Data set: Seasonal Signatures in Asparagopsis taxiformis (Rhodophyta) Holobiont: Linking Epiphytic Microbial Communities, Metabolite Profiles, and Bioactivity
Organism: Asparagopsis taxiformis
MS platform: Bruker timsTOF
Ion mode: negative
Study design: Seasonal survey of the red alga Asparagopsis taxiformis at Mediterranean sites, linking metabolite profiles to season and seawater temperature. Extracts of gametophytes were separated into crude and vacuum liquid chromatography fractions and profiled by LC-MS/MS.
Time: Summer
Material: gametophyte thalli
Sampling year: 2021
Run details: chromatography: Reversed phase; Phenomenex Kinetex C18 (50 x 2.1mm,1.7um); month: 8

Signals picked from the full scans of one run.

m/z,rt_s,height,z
672.6531,382,3.5e3,-
510.8036,382,3.2e3,-
543.0435,382,3.1e3,-
678.6498,382,2.8e3,-
541.0455,382,2.7e3,-
530.8484,382,2.2e3,-
622.5574,382,2.1e3,-
606.6912,382,2.0e3,-
756.5208,382,1.9e3,-
546.6271,382,1.8e3,-
382.8949,382,1.6e3,-
450.7232,382,1.3e3,-
310.8774,382,1.1e3,-
500.6211,383,6.3e3,-
580.5474,383,6.3e3,-
576.5514,383,6.3e3,-
574.5532,383,3.8e3,-
544.6295,383,3.6e3,-
542.6309,383,3.4e3,-
582.5450,383,3.1e3,-
901.3731,383,2.8e3,-
899.3759,383,2.4e3,-
596.7246,383,2.1e3,-
622.7063,383,1.4e3,-
534.5983,383,1.4e3,-
350.8697,383,1.2e3,-
752.4271,384,7.0e3,-
780.4049,384,5.5e3,-
774.4106,384,5.1e3,-
206.9502,384,4.9e3,-
624.7074,384,2.6e3,-
772.4140,384,1.9e3,-
162.9601,384,1.7e3,-
630.7030,384,1.7e3,-
374.7525,384,1.7e3,-
748.4303,384,1.6e3,-
757.5284,384,1.5e3,-
334.8388,384,1.5e3,-
626.5710,385,5.8e3,-
294.9041,385,4.6e3,-
750.4289,385,4.3e3,-
662.5117,385,4.0e3,-
626.7076,385,3.4e3,-
628.7058,385,3.2e3,-
638.6720,385,2.7e3,-
636.6736,385,2.5e3,-
140.9784,385,2.2e3,-
558.7592,385,2.2e3,-
560.7590,385,1.9e3,-
394.8957,385,1.7e3,-
350.8345,385,1.5e3,-
590.6099,387,5.1e3,-
634.5633,387,3.1e3,-
548.6620,387,2.7e3,-
164.8995,387,2.0e3,-
396.9112,387,1.9e3,-
162.9013,387,1.8e3,-
556.7475,387,1.8e3,-
374.7694,387,1.7e3,-
556.7616,387,1.6e3,-
376.7679,387,1.5e3,-
244.9064,387,1.4e3,-
700.5140,387,1.3e3,-
342.8293,388,7.0e3,-
518.6952,388,6.5e3,-
292.8144,388,4.4e3,-
550.6597,388,2.9e3,-
702.5118,388,2.0e3,-
552.6594,388,2.0e3,-
211.1706,388,1.9e3,-
704.5101,388,1.7e3,-
749.4264,390,5.8e3,-
611.0137,390,5.3e3,-
468.6762,390,4.3e3,-
642.5091,390,4.3e3,-
670.9568,390,4.2e3,-
668.9582,390,4.2e3,-
290.8160,390,3.8e3,-
512.6844,390,3.6e3,-
442.8138,390,3.2e3,-
602.5951,390,2.2e3,-
210.9436,390,1.8e3,-
572.7275,390,1.8e3,-
704.6467,390,1.5e3,-
560.6013,390,1.5e3,-
514.7357,390,1.4e3,-
530.6774,392,6.6e3,-
500.6488,392,5.5e3,-
772.4524,392,5.2e3,-
774.4514,392,4.9e3,-
532.6753,392,4.5e3,-
528.6786,392,4.4e3,-
844.3519,392,3.8e3,-
842.3535,392,3.0e3,-
776.4492,392,2.9e3,-
588.5818,392,2.6e3,-
640.6855,392,2.4e3,-
236.0931,393,4.8e3,-
204.9135,393,2.5e3,-
282.9749,393,2.1e3,-
